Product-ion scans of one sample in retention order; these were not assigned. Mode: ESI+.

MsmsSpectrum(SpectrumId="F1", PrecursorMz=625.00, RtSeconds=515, msms=[(496.264, 100), (200.201, 81), (330.337, 63), (496.766, 54), (474.251, 43), (105.070, 39), (423.199, 32), (133.088, 27), (474.753, 21), (547.343, 21), (123.081, 19), (497.267, 18), (621.417, 17), (177.112, 14)])

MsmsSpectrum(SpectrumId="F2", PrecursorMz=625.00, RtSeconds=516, msms=[(496.264, 100), (496.766, 52), (105.070, 29), (330.336, 23), (200.201, 22), (133.088, 19), (497.267, 18), (474.252, 14), (423.200, 14), (123.080, 12), (547.341, 12), (493.257, 10), (177.113, 10), (408.211, 9)])

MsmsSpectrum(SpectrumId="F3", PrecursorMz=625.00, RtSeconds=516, msms=[(496.264, 100), (496.766, 54), (105.070, 27), (497.267, 17), (133.088, 17), (123.081, 10), (493.257, 10), (547.342, 9), (330.336, 9), (177.113, 8), (408.212, 8), (200.201, 8), (423.199, 7), (269.153, 7)])

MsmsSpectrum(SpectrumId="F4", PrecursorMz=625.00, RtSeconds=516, msms=[(496.264, 100), (496.766, 50), (105.070, 28), (518.277, 19), (497.267, 17), (133.088, 15), (343.132, 10), (518.779, 10), (123.081, 10), (493.257, 10), (547.342, 8), (177.114, 8), (429.190, 7), (519.285, 7)])

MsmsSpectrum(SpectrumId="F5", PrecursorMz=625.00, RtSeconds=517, msms=[(496.263, 100), (518.277, 64), (496.766, 53), (105.070, 41), (518.779, 34), (133.088, 20), (343.132, 19), (497.267, 18), (430.222, 16), (519.282, 14), (429.189, 13), (123.080, 13), (493.258, 10), (337.115, 10)])

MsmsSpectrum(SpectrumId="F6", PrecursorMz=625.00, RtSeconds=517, msms=[(518.277, 100), (518.779, 53), (496.264, 52), (105.070, 36), (496.766, 26), (430.224, 25), (519.282, 22), (343.132, 20), (133.088, 18), (123.081, 13), (429.190, 12), (430.726, 12), (337.115, 11), (497.269, 9)])

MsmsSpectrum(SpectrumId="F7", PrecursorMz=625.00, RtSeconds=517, msms=[(518.276, 100), (518.778, 54), (105.070, 28), (430.224, 26), (519.281, 21), (496.264, 17), (343.131, 14), (133.088, 14), (430.726, 12), (496.765, 9), (515.268, 8), (337.115, 8), (123.080, 8), (177.113, 8)])

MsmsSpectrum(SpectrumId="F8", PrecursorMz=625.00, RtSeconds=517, msms=[(518.277, 100), (518.779, 56), (105.070, 26), (430.225, 26), (519.282, 20), (133.088, 14), (343.132, 13), (430.726, 12), (515.268, 9), (540.290, 8), (337.115, 8), (496.264, 8), (177.113, 7), (123.081, 7)])

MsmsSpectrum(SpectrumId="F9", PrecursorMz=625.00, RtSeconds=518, msms=[(518.277, 100), (518.779, 55), (105.070, 31), (430.224, 27), (540.289, 24), (519.281, 19), (133.088, 15), (343.132, 15), (430.726, 13), (540.791, 13), (337.115, 8), (515.269, 8), (123.081, 8), (177.113, 8)])

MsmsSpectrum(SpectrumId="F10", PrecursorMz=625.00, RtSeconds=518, msms=[(518.277, 100), (540.290, 75), (518.778, 53), (540.792, 42), (105.070, 40), (430.224, 28), (519.282, 20), (343.132, 20), (133.088, 18), (452.238, 17), (541.293, 17), (430.726, 13), (337.115, 12), (123.081, 12)])

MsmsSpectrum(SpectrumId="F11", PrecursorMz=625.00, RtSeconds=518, msms=[(540.290, 100), (540.792, 57), (518.277, 45), (105.070, 33), (452.238, 29), (518.779, 24), (541.293, 20), (343.132, 15), (430.225, 14), (133.088, 14), (452.740, 14), (519.283, 11), (123.081, 9), (337.115, 9)])

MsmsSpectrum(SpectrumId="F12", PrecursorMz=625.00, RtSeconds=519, msms=[(540.290, 100), (540.791, 58), (452.237, 38), (105.070, 27), (541.293, 19), (452.739, 18), (518.277, 18), (133.088, 12), (343.132, 11), (518.778, 9), (537.282, 7), (123.080, 6), (337.114, 6), (613.339, 6)])

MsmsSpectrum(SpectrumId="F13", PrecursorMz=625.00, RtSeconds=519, msms=[(540.290, 100), (540.792, 57), (452.238, 49), (105.070, 28), (452.740, 24), (541.293, 20), (562.304, 14), (133.088, 12), (343.132, 10), (537.284, 8), (453.241, 8), (449.232, 7), (562.804, 7), (518.278, 7)])

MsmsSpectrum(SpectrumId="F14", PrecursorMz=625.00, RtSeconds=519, msms=[(540.290, 100), (452.238, 63), (540.792, 56), (562.303, 41), (105.070, 35), (452.739, 31), (562.805, 24), (541.294, 20), (133.088, 15), (343.132, 13), (563.308, 10), (511.252, 10), (449.232, 10), (453.241, 10)])

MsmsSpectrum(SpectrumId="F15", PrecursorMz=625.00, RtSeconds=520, msms=[(562.303, 100), (540.290, 90), (452.238, 72), (562.805, 58), (540.792, 49), (105.070, 44), (452.739, 34), (563.308, 25), (474.251, 23), (511.252, 20), (133.088, 19), (343.132, 18), (541.293, 18), (449.232, 13)])

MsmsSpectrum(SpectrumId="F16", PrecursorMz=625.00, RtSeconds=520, msms=[(562.303, 100), (562.805, 58), (474.251, 35), (540.290, 33), (452.238, 33), (105.070, 29), (563.307, 21), (540.792, 18), (474.753, 18), (511.252, 17), (452.740, 15), (343.132, 12), (133.087, 12), (559.296, 7)])

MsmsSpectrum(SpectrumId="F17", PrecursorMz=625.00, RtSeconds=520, msms=[(562.303, 100), (562.805, 59), (474.251, 55), (105.070, 30), (474.753, 28), (563.307, 22), (511.252, 18), (452.238, 15), (540.290, 14), (133.088, 12), (343.132, 11), (584.316, 10), (475.255, 10), (452.739, 8)])

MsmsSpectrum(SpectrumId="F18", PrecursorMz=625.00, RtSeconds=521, msms=[(562.303, 100), (474.251, 87), (562.805, 59), (474.753, 44), (105.070, 33), (584.316, 28), (563.306, 21), (511.251, 20), (584.817, 17), (475.256, 15), (133.087, 13), (343.132, 11), (471.243, 10), (452.238, 9)])

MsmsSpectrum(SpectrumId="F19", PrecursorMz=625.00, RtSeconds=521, msms=[(474.251, 100), (562.304, 73), (584.316, 57), (474.753, 51), (562.805, 42), (105.070, 36), (584.818, 35), (511.252, 21), (563.308, 16), (475.256, 16), (133.088, 14), (585.320, 13), (471.243, 11), (343.132, 10)])

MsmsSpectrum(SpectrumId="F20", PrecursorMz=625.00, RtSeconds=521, msms=[(474.251, 100), (584.316, 98), (584.818, 59), (474.753, 52), (562.304, 49), (105.070, 40), (562.805, 28), (496.264, 27), (511.252, 23), (585.319, 22), (475.256, 17), (133.088, 16), (496.766, 14), (563.308, 12)])

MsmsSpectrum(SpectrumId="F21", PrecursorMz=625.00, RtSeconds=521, msms=[(584.316, 100), (474.251, 62), (584.818, 61), (496.264, 54), (105.070, 33), (474.753, 31), (496.766, 27), (585.319, 22), (562.304, 22), (511.252, 19), (562.805, 13), (133.088, 12), (475.256, 10), (606.329, 10)])

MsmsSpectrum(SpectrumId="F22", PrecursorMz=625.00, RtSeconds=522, msms=[(584.316, 100), (496.264, 98), (584.818, 60), (496.766, 53), (474.251, 37), (105.070, 35), (606.330, 26), (585.319, 22), (511.252, 19), (474.753, 18), (497.268, 17), (606.831, 16), (133.088, 13), (562.304, 10)])

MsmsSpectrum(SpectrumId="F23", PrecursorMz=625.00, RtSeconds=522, msms=[(496.264, 100), (496.766, 54), (584.316, 54), (606.329, 36), (584.817, 32), (105.070, 27), (606.831, 22), (497.267, 16), (474.251, 14), (585.319, 12), (511.252, 12), (133.087, 11), (607.333, 9), (493.257, 9)])

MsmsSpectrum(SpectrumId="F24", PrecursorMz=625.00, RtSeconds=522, msms=[(496.264, 100), (496.766, 55), (606.329, 51), (606.831, 32), (584.316, 30), (105.070, 25), (584.819, 18), (497.268, 17), (607.333, 13), (518.277, 11), (511.252, 11), (133.088, 10), (493.257, 9), (298.347, 8)])

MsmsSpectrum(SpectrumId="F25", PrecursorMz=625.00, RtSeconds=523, msms=[(496.264, 100), (606.329, 66), (496.766, 53), (606.831, 42), (518.278, 32), (105.070, 27), (518.779, 17), (497.268, 17), (584.316, 17), (607.334, 17), (511.252, 12), (584.818, 10), (133.088, 10), (298.348, 10)])

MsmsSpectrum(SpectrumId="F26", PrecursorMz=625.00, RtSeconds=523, msms=[(496.264, 100), (518.277, 93), (606.329, 89), (606.831, 58), (496.766, 52), (518.779, 52), (105.070, 37), (607.333, 22), (511.252, 18), (519.282, 18), (497.268, 17), (133.088, 15), (298.347, 12), (584.317, 12)])

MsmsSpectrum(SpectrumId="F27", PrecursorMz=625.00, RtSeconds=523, msms=[(518.277, 100), (518.779, 55), (606.329, 44), (496.264, 39), (606.832, 28), (105.070, 24), (496.766, 19), (519.281, 19), (511.252, 12), (607.334, 11), (133.087, 9), (515.269, 8), (121.065, 7), (497.268, 6)])

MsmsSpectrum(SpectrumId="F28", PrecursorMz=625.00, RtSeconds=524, msms=[(518.277, 100), (518.779, 56), (606.329, 21), (105.070, 19), (519.281, 18), (496.264, 15), (606.831, 13), (511.252, 9), (496.766, 8), (133.087, 7), (515.268, 7), (540.290, 6), (121.065, 6), (607.333, 5)])

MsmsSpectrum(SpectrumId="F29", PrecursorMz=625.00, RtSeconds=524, msms=[(518.278, 100), (518.779, 55), (519.281, 19), (105.070, 18), (540.291, 17), (606.330, 11), (540.792, 10), (511.252, 8), (133.088, 8), (515.269, 7), (496.264, 6), (121.065, 6), (606.832, 6), (526.263, 4)])

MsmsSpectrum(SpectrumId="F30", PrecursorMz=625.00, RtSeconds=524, msms=[(518.277, 100), (518.779, 55), (540.290, 47), (540.792, 27), (105.070, 22), (519.281, 18), (541.293, 9), (133.088, 9), (511.252, 9), (121.065, 7), (515.269, 7), (606.330, 6), (177.113, 5), (89.060, 5)])

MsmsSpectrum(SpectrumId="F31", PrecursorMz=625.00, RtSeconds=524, msms=[(540.290, 100), (518.277, 75), (540.792, 56), (518.779, 42), (105.070, 23), (541.293, 19), (519.281, 14), (133.087, 10), (121.065, 8), (511.253, 7), (537.283, 6), (548.277, 5), (515.269, 5), (177.113, 5)])

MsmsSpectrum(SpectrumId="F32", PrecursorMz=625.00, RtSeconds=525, msms=[(540.290, 100), (540.792, 58), (518.277, 29), (541.293, 19), (105.070, 16), (518.779, 15), (133.087, 8), (537.284, 6), (519.283, 6), (121.065, 6), (562.304, 5), (548.277, 5), (541.795, 5), (511.253, 4)])

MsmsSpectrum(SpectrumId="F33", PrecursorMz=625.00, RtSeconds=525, msms=[(540.290, 100), (540.792, 59), (541.293, 19), (105.070, 15), (562.304, 13), (518.277, 12), (562.806, 7), (133.087, 7), (518.779, 6), (537.283, 6), (121.065, 6), (548.276, 5), (541.794, 5), (540.525, 4)])

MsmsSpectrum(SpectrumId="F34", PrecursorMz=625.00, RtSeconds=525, msms=[(540.290, 100), (540.792, 56), (562.303, 33), (562.805, 20), (541.294, 19), (105.070, 15), (563.308, 7), (133.088, 7), (537.283, 6), (121.065, 6), (518.277, 6), (548.275, 5), (541.794, 4), (511.252, 4)])

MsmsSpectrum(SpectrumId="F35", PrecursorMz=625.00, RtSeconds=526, msms=[(540.290, 100), (562.303, 87), (540.792, 56), (562.805, 52), (105.070, 20), (541.293, 19), (563.307, 18), (133.088, 9), (121.065, 8), (537.282, 6), (511.251, 6), (548.276, 5), (570.290, 5), (559.296, 5)])

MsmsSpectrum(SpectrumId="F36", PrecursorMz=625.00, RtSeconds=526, msms=[(562.303, 100), (562.805, 59), (540.290, 44), (540.792, 25), (563.306, 21), (105.070, 15), (541.293, 9), (133.088, 8), (121.065, 6), (570.289, 6), (559.295, 6), (511.252, 5), (563.808, 5), (187.112, 5)])

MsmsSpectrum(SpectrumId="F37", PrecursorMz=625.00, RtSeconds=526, msms=[(562.303, 100), (562.805, 61), (563.307, 21), (540.290, 20), (105.070, 12), (584.317, 11), (540.792, 10), (133.088, 6), (584.818, 6), (559.296, 6), (570.290, 6), (121.065, 5), (563.807, 5), (511.251, 5)])

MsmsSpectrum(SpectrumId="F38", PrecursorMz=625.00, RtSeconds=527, msms=[(562.304, 100), (562.806, 60), (584.317, 29), (563.307, 21), (584.819, 17), (105.070, 13), (540.291, 9), (133.088, 7), (585.320, 7), (121.065, 6), (559.296, 6), (570.290, 6), (563.808, 5), (540.792, 5)])

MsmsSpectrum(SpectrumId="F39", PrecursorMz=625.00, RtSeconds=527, msms=[(562.304, 100), (584.316, 74), (562.805, 58), (584.818, 46), (563.307, 22), (585.320, 16), (105.070, 15), (133.088, 9), (121.065, 7), (559.296, 6), (343.132, 6), (570.290, 6), (563.808, 5), (511.253, 5)])

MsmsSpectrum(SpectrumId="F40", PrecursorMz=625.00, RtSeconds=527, msms=[(584.316, 100), (584.818, 61), (562.303, 55), (562.804, 32), (585.319, 23), (105.070, 13), (563.306, 12), (133.088, 8), (121.065, 6), (592.303, 6), (343.131, 6), (585.821, 6), (606.329, 5), (581.308, 5)])

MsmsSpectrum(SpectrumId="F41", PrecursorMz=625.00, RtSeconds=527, msms=[(584.317, 100), (584.818, 61), (562.304, 24), (585.320, 23), (562.805, 14), (606.330, 13), (105.070, 10), (606.831, 7), (133.088, 6), (563.307, 6), (343.132, 6), (585.822, 6), (592.302, 6), (581.310, 6)])

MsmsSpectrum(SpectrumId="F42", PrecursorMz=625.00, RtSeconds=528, msms=[(584.316, 100), (584.818, 63), (606.330, 32), (585.320, 23), (606.832, 20), (562.304, 12), (105.070, 11), (607.334, 8), (562.805, 7), (133.088, 7), (343.132, 6), (585.821, 6), (592.302, 6), (581.309, 6)])

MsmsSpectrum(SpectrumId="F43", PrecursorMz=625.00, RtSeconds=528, msms=[(584.317, 100), (606.330, 76), (584.818, 61), (606.831, 48), (585.320, 22), (607.333, 18), (105.070, 13), (133.087, 8), (343.132, 8), (121.065, 7), (562.304, 7), (592.303, 6), (585.821, 6), (337.115, 6)])

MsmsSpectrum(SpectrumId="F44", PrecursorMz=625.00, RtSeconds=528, msms=[(606.329, 100), (606.831, 64), (584.316, 56), (584.818, 34), (607.333, 26), (585.320, 12), (105.070, 11), (133.089, 8), (614.316, 8), (511.253, 7), (343.133, 7), (607.834, 6), (121.065, 6), (603.323, 5)])

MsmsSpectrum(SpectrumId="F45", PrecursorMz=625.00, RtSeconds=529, msms=[(606.329, 100), (606.831, 64), (584.316, 26), (607.333, 24), (584.819, 16), (105.070, 9), (511.252, 8), (614.316, 8), (133.088, 7), (607.835, 6), (585.321, 6), (121.065, 5), (603.321, 5), (343.132, 5)])

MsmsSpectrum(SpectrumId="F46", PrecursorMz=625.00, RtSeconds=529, msms=[(606.329, 100), (606.831, 63), (607.333, 24), (584.316, 14), (511.252, 11), (105.070, 9), (584.818, 8), (614.316, 8), (133.088, 7), (607.834, 6), (349.235, 5), (603.322, 5), (121.065, 5), (343.132, 5)])

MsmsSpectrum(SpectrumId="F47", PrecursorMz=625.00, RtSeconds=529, msms=[(606.329, 100), (606.831, 65), (607.333, 25), (511.252, 19), (105.070, 12), (349.235, 9), (584.316, 8), (614.315, 8), (133.087, 8), (607.834, 6), (121.065, 6), (405.260, 6), (123.080, 6), (603.321, 5)])

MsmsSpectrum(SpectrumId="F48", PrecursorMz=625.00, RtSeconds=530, msms=[(606.330, 100), (606.831, 61), (511.252, 38), (607.334, 24), (105.070, 19), (349.235, 16), (405.260, 12), (327.158, 11), (123.081, 11), (121.065, 11), (133.086, 10), (119.086, 10), (512.255, 9), (614.319, 9)])

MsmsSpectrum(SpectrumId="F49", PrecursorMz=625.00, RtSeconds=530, msms=[(606.329, 100), (511.253, 75), (606.831, 58), (105.070, 34), (349.235, 29), (607.333, 27), (327.158, 26), (405.261, 26), (133.088, 24), (123.081, 21), (447.272, 19), (121.065, 19), (119.086, 17), (512.256, 17)])

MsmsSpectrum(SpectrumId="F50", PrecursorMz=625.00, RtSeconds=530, msms=[(511.252, 100), (606.330, 64), (349.235, 42), (105.070, 41), (405.261, 41), (327.157, 37), (606.831, 36), (133.088, 32), (123.081, 30), (447.272, 29), (512.256, 23), (121.065, 22), (119.086, 22), (279.095, 19)])

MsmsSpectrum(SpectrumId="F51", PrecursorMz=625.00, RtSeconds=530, msms=[(511.252, 100), (405.261, 46), (349.235, 42), (327.157, 38), (105.070, 38), (447.271, 33), (606.330, 31), (123.080, 31), (133.088, 29), (386.231, 28), (121.065, 24), (119.086, 23), (279.094, 22), (512.255, 22)])

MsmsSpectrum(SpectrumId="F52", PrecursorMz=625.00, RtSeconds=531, msms=[(511.252, 100), (405.261, 63), (386.231, 50), (349.235, 46), (105.070, 45), (447.271, 40), (123.081, 38), (327.156, 37), (133.087, 32), (387.266, 31), (119.086, 27), (201.047, 25), (433.290, 25), (121.065, 25)])

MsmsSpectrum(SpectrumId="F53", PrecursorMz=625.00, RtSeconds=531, msms=[(511.252, 100), (386.230, 61), (405.261, 58), (387.265, 49), (349.234, 47), (447.271, 42), (105.070, 41), (123.081, 39), (327.158, 33), (133.088, 32), (449.286, 27), (119.086, 27), (279.094, 26), (377.264, 25)])

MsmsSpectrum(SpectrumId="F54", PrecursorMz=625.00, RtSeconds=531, msms=[(511.252, 100), (387.267, 71), (386.231, 58), (405.261, 52), (349.236, 45), (447.273, 39), (123.081, 36), (105.070, 35), (327.158, 27), (133.087, 27), (377.264, 26), (279.095, 26), (449.285, 25), (319.225, 23)])

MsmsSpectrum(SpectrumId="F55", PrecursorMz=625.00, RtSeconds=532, msms=[(511.252, 100), (387.268, 69), (349.235, 43), (405.261, 41), (386.230, 39), (447.271, 31), (123.081, 31), (327.158, 30), (105.070, 28), (377.265, 23), (512.257, 22), (279.095, 22), (201.047, 21), (449.287, 20)])

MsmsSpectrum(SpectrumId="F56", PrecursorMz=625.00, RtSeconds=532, msms=[(511.252, 100), (387.269, 61), (349.235, 40), (327.157, 38), (405.260, 28), (123.080, 26), (447.272, 24), (512.255, 23), (105.070, 21), (386.230, 20), (377.266, 19), (451.301, 18), (279.095, 18), (119.086, 17)])

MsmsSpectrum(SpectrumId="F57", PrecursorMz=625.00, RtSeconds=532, msms=[(511.251, 100), (387.270, 49), (327.157, 47), (349.235, 40), (405.260, 26), (123.081, 24), (512.257, 23), (447.272, 22), (105.070, 19), (377.264, 17), (119.086, 16), (451.303, 16), (391.247, 15), (201.047, 15)])

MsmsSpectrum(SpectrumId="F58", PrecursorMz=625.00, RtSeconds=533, msms=[(511.252, 100), (327.157, 64), (349.235, 40), (387.269, 37), (123.081, 26), (405.261, 25), (447.272, 23), (512.255, 23), (105.070, 19), (128.062, 18), (437.217, 17), (449.286, 17), (451.299, 17), (319.224, 17)])

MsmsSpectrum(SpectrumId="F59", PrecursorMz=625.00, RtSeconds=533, msms=[(511.252, 100), (327.157, 83), (349.235, 51), (283.263, 44), (405.261, 31), (387.268, 29), (123.081, 29), (447.271, 25), (512.255, 24), (128.062, 24), (437.216, 24), (449.287, 23), (279.094, 21), (377.265, 20)])

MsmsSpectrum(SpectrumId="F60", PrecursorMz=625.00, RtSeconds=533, msms=[(283.264, 100), (511.252, 71), (327.157, 71), (349.235, 41), (123.081, 26), (405.261, 23), (447.272, 23), (402.359, 21), (284.268, 20), (437.217, 19), (128.063, 19), (449.287, 18), (377.266, 18), (319.225, 17)])

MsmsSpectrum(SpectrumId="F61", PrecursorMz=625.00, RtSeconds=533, msms=[(283.263, 100), (511.251, 33), (327.157, 30), (402.358, 22), (349.234, 21), (284.267, 19), (123.081, 13), (447.272, 13), (405.262, 12), (449.287, 10), (377.264, 10), (437.215, 10), (319.225, 9), (391.245, 9)])

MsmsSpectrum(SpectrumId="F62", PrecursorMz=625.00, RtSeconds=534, msms=[(283.264, 100), (511.252, 24), (402.358, 22), (327.158, 21), (284.267, 19), (349.235, 16), (447.272, 11), (123.081, 9), (405.260, 8), (449.287, 8), (377.264, 7), (279.095, 7), (319.224, 7), (201.047, 7)])

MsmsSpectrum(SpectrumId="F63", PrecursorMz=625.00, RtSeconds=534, msms=[(283.264, 100), (511.252, 25), (402.358, 22), (284.267, 19), (327.157, 16), (349.235, 16), (447.272, 13), (123.081, 10), (405.261, 8), (449.286, 7), (319.225, 7), (377.265, 7), (279.094, 7), (431.289, 7)])

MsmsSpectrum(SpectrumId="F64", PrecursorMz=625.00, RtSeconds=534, msms=[(283.264, 100), (511.252, 34), (402.359, 24), (349.235, 21), (284.268, 18), (327.158, 16), (447.273, 16), (431.291, 15), (123.081, 12), (449.285, 11), (377.264, 10), (279.094, 10), (201.047, 10), (319.225, 10)])

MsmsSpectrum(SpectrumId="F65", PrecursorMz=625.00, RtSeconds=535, msms=[(283.264, 100), (511.252, 53), (431.294, 30), (349.235, 29), (447.272, 26), (270.316, 25), (402.358, 22), (123.081, 18), (449.284, 17), (284.267, 17), (327.157, 16), (377.263, 15), (279.094, 15), (319.225, 14)])

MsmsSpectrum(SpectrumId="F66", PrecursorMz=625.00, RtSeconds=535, msms=[(283.264, 100), (511.252, 95), (431.295, 72), (270.316, 67), (447.273, 50), (349.236, 49), (123.081, 36), (449.286, 30), (279.095, 30), (319.225, 28), (201.048, 27), (405.261, 27), (377.267, 26), (402.358, 21)])

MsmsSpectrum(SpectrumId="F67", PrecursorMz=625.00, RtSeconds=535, msms=[(511.252, 100), (431.295, 99), (270.317, 94), (447.272, 58), (283.264, 53), (349.235, 47), (123.081, 44), (449.285, 35), (377.265, 35), (201.048, 32), (319.225, 31), (279.095, 29), (405.263, 29), (119.086, 28)])

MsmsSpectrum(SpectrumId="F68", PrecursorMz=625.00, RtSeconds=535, msms=[(270.316, 100), (431.296, 97), (511.252, 93), (447.273, 60), (349.236, 46), (123.081, 46), (319.224, 39), (377.266, 36), (449.285, 32), (279.094, 30), (201.047, 28), (119.086, 28), (283.264, 27), (405.260, 27)])

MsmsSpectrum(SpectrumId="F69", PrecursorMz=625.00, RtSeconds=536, msms=[(431.295, 100), (270.316, 97), (511.252, 94), (447.271, 62), (123.081, 55), (349.235, 48), (449.285, 46), (319.225, 43), (201.047, 37), (391.247, 36), (279.094, 35), (377.268, 35), (405.263, 34), (327.079, 32)])

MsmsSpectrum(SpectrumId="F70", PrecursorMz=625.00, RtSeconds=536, msms=[(511.252, 100), (270.316, 94), (431.292, 89), (123.081, 70), (447.270, 67), (319.224, 61), (349.234, 55), (449.285, 55), (377.265, 51), (279.094, 48), (201.046, 47), (375.250, 41), (451.301, 41), (405.263, 40)])

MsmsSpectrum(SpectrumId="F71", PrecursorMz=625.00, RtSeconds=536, msms=[(511.251, 100), (319.224, 68), (447.272, 67), (123.081, 66), (431.291, 65), (270.316, 65), (349.234, 61), (377.266, 56), (449.286, 53), (279.094, 52), (201.046, 45), (391.247, 44), (109.101, 43), (433.290, 39)])

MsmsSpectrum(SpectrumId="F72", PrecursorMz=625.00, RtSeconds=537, msms=[(511.253, 100), (319.224, 95), (123.081, 81), (377.264, 74), (447.272, 66), (449.286, 63), (349.234, 62), (279.095, 59), (201.047, 54), (391.248, 54), (270.316, 47), (451.301, 46), (109.101, 45), (121.102, 45)])

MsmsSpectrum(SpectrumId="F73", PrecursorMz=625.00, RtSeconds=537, msms=[(319.224, 100), (511.251, 74), (123.081, 61), (377.265, 59), (439.230, 54), (449.285, 52), (349.235, 52), (447.272, 50), (391.245, 49), (279.094, 45), (201.047, 44), (475.314, 42), (431.285, 42), (109.101, 38)])

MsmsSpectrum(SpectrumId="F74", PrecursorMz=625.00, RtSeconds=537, msms=[(439.231, 100), (319.224, 96), (511.252, 66), (377.265, 60), (123.081, 60), (475.318, 55), (391.245, 48), (449.286, 46), (447.272, 45), (201.047, 42), (279.094, 39), (349.236, 39), (109.102, 35), (405.262, 34)])

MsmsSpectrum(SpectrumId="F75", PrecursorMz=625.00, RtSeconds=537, msms=[(439.230, 100), (319.225, 68), (475.319, 47), (511.252, 36), (123.081, 34), (377.264, 34), (332.331, 33), (391.245, 32), (91.054, 27), (447.271, 26), (449.287, 25), (597.291, 25), (279.095, 22), (349.235, 22)])

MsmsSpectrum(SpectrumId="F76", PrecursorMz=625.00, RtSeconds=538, msms=[(439.230, 100), (332.331, 65), (319.225, 51), (475.321, 43), (91.054, 33), (240.269, 27), (377.265, 25), (123.081, 24), (440.235, 22), (391.245, 21), (511.252, 21), (449.284, 20), (447.272, 19), (279.094, 19)])

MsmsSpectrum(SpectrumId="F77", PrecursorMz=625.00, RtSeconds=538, msms=[(439.231, 100), (332.332, 93), (240.269, 41), (319.224, 40), (91.055, 39), (475.321, 37), (333.335, 24), (440.234, 23), (377.266, 17), (123.081, 17), (447.273, 17), (391.246, 15), (597.291, 14), (449.284, 14)])

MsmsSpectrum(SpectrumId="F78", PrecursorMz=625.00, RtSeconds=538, msms=[(332.332, 100), (439.230, 82), (240.269, 42), (91.055, 35), (319.225, 28), (475.322, 25), (333.335, 24), (440.234, 17), (284.332, 14), (377.265, 14), (447.273, 13), (123.080, 13), (327.156, 11), (279.095, 10)])

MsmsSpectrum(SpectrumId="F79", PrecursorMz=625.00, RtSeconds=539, msms=[(332.332, 100), (439.230, 78), (240.269, 38), (91.054, 32), (284.332, 31), (319.224, 26), (333.335, 23), (475.321, 20), (440.234, 16), (327.157, 13), (447.272, 13), (123.080, 12), (377.265, 12), (451.301, 10)])

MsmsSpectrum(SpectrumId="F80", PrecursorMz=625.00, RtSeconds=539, msms=[(332.331, 100), (439.230, 86), (284.332, 63), (240.269, 38), (91.054, 34), (319.224, 34), (333.334, 22), (447.273, 18), (475.320, 17), (440.234, 17), (327.157, 15), (123.080, 14), (377.263, 13), (285.335, 12)])

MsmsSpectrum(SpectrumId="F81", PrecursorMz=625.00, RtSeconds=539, msms=[(284.332, 100), (439.231, 93), (332.332, 86), (319.225, 43), (240.269, 37), (91.055, 34), (447.273, 25), (327.158, 21), (285.335, 20), (123.080, 20), (440.235, 19), (333.335, 19), (377.265, 17), (451.302, 17)])

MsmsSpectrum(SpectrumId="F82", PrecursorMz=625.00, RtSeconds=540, msms=[(284.332, 100), (439.231, 69), (332.332, 47), (319.224, 42), (285.336, 21), (447.271, 20), (91.054, 20), (327.157, 19), (240.269, 19), (123.081, 17), (377.264, 16), (440.234, 15), (451.301, 15), (201.047, 13)])

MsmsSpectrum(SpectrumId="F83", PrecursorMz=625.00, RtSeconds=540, msms=[(284.332, 100), (439.232, 63), (319.225, 48), (84.960, 28), (332.332, 27), (91.055, 26), (327.158, 23), (447.273, 20), (285.335, 19), (123.081, 18), (377.267, 17), (109.102, 16), (95.086, 15), (279.095, 14)])

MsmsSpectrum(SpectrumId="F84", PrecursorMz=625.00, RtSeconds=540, msms=[(284.332, 100), (439.230, 83), (319.225, 69), (327.158, 31), (519.348, 30), (447.271, 26), (123.081, 24), (377.266, 22), (451.302, 19), (332.332, 19), (285.335, 19), (440.233, 18), (91.054, 18), (279.093, 17)])

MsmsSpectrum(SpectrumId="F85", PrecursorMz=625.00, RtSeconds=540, msms=[(319.224, 100), (439.231, 100), (284.331, 89), (327.158, 51), (519.348, 50), (98.984, 29), (123.081, 28), (377.265, 28), (447.270, 27), (279.094, 23), (449.287, 22), (201.047, 22), (391.248, 21), (433.290, 21)])

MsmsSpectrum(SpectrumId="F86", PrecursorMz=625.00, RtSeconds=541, msms=[(319.225, 100), (439.231, 86), (98.984, 62), (327.158, 60), (284.332, 53), (519.348, 49), (289.155, 42), (447.274, 29), (123.081, 27), (377.264, 23), (296.296, 22), (320.230, 19), (201.047, 19), (279.094, 19)])

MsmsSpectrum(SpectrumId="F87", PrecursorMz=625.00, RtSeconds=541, msms=[(98.984, 100), (319.224, 88), (439.230, 73), (289.154, 67), (327.157, 55), (519.348, 39), (296.295, 38), (284.332, 32), (80.974, 26), (123.081, 21), (447.271, 21), (377.265, 19), (279.094, 19), (201.047, 18)])

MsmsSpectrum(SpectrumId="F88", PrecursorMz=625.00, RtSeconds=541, msms=[(98.984, 100), (289.155, 79), (319.225, 60), (439.231, 46), (296.296, 41), (327.158, 41), (80.974, 25), (519.347, 21), (284.332, 14), (123.081, 14), (447.274, 13), (377.267, 12), (201.047, 11), (433.291, 11)])

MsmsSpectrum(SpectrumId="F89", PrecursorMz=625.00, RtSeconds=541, msms=[(98.984, 100), (289.155, 81), (296.295, 41), (319.225, 40), (439.231, 31), (80.974, 26), (327.158, 26), (123.081, 11), (519.345, 11), (290.158, 10), (447.272, 10), (377.265, 9), (279.095, 9), (201.047, 9)])

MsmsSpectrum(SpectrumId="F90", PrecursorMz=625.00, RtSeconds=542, msms=[(98.984, 100), (289.155, 87), (296.296, 43), (319.225, 33), (439.231, 27), (80.974, 26), (327.157, 19), (290.159, 11), (123.081, 11), (447.274, 10), (377.265, 8), (201.047, 8), (433.292, 8), (297.298, 8)])

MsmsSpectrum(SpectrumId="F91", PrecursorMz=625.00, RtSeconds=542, msms=[(98.985, 100), (289.155, 85), (296.296, 47), (319.225, 30), (439.231, 24), (80.974, 24), (327.158, 13), (290.159, 11), (563.372, 11), (123.081, 11), (447.270, 10), (377.266, 9), (433.292, 9), (201.046, 9)])

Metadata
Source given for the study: cover crops
Run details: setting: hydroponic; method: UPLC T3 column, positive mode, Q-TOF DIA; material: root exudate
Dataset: CoverCrop RootExudates LCMS/MS DIA
Tags: cover crops, root exudates
Repository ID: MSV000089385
